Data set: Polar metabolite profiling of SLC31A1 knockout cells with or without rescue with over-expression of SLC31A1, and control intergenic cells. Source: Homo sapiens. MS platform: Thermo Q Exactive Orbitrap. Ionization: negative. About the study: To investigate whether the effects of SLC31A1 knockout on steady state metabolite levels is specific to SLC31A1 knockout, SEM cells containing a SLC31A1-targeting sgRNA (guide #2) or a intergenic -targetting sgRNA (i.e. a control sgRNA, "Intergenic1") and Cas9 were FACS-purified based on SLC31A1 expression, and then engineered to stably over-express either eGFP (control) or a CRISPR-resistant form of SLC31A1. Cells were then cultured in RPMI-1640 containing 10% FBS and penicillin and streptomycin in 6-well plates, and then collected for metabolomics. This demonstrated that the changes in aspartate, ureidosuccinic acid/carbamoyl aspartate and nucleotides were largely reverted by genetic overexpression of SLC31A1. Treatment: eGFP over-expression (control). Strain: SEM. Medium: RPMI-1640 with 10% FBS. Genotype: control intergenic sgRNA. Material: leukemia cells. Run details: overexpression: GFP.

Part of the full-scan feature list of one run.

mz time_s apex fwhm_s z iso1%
297.883 624 4.4e5 20 - -
364.057 624 3.3e5 11 - -
258.038 624 3.1e5 11 - -
450.949 624 2.9e5 12 - -
372.971 625 1.3e6 18 - -
390.982 625 1.3e6 16 - -
447.959 625 1.1e6 10 - -
465.970 625 7.5e5 9 1 20
218.031 625 6.6e5 42 - -
371.975 625 4.3e5 14 - -
149.034 625 4.2e5 21 - -
202.072 625 3.5e5 35 - -
293.052 627 5.1e5 32 - -
157.014 627 5.0e5 16 - -
586.993 627 3.9e5 19 1 26
249.025 627 3.9e5 18 - -
405.029 627 3.8e5 10 - -
423.040 627 3.4e5 7 - -
191.011 627 2.8e5 16 - -
483.980 627 2.6e5 7 - -
419.068 628 1.1e6 13 1 12
294.993 628 1.1e6 19 1 9
487.021 628 6.5e5 8 - -
384.051 628 4.6e5 12 1 32
272.934 628 3.3e5 19 1 25
85.029 628 2.2e6 22 - -
134.895 628 1.8e6 29 - -
426.058 628 1.6e6 10 - -
381.048 628 6.7e5 18 - -
313.004 628 4.2e5 13 - -
293.997 628 2.9e5 16 - -
382.551 628 2.8e5 8 - -
256.236 628 2.7e5 4 - -
281.028 628 2.7e5 11 - -
383.047 630 3.7e6 13 - -
401.058 630 3.1e6 14 1 13
165.040 630 2.1e6 24 - -
148.033 630 2.0e6 27 - -
363.038 630 1.3e6 14 1 12
127.004 630 1.0e6 11 - -
217.016 630 8.1e5 13 - -
152.980 630 7.9e5 21 - -
308.956 630 7.1e5 16 1 23
229.944 630 6.5e5 20 - -
343.028 630 3.8e5 13 - -
425.004 630 3.7e5 11 - -
96.985 630 3.7e5 51 - -
362.042 630 3.4e5 18 - -
345.027 630 3.3e5 10 - -
88.012 630 3.1e5 21 - -
210.934 630 2.8e5 19 - -
251.041 632 1.5e6 12 - -
83.014 632 9.9e5 21 - -
245.030 632 4.9e5 14 - -
226.950 632 4.5e5 13 - -
421.024 632 4.4e5 13 - -
73.029 632 4.1e5 27 - -
379.033 633 1.5e6 17 - -
173.009 633 1.3e6 21 - -
233.011 633 1.3e6 12 1 9
189.021 633 8.7e5 13 - -
440.998 633 7.7e5 9 1 17
463.954 633 5.4e5 18 - -
417.053 633 3.9e5 10 - -
503.016 633 3.3e5 11 - -
360.026 633 3.0e5 4 - -
399.042 635 7.3e5 10 1 16
242.945 635 7.3e5 12 - -
266.999 635 6.6e5 13 - -
76.012 635 4.3e5 13 - -
423.053 635 3.4e5 6 - -
309.992 635 3.3e5 10 - -
232.014 635 3.3e5 8 - -
438.983 635 3.2e5 8 - -
479.949 636 3.8e5 12 1 20
415.037 636 3.0e6 7 1 15
228.996 636 1.7e6 12 - -
127.004 636 1.3e6 10 - -
245.940 636 1.1e6 12 - -
310.988 636 1.1e6 13 - -
437.019 636 9.1e5 10 1 17
118.998 636 7.2e5 13 - -
154.014 636 6.8e5 37 - -
304.945 636 6.5e5 11 1 3
136.892 636 5.5e5 51 - -
378.036 636 5.2e5 13 - -
397.043 636 3.9e5 19 - -
142.999 636 3.5e5 21 - -
246.944 636 3.3e5 11 - -
185.006 636 3.0e5 10 - -
163.017 636 3.0e5 6 - -
231.027 636 2.7e5 11 - -
459.000 637 4.8e5 10 - -
262.950 637 2.8e5 12 - -
388.966 638 4.2e5 14 1 8
110.025 638 3.9e5 62 - -
456.993 638 3.5e5 6 - -
246.938 638 3.1e5 10 - -
454.997 639 2.6e5 11 - -
200.950 640 1.5e6 18 - -
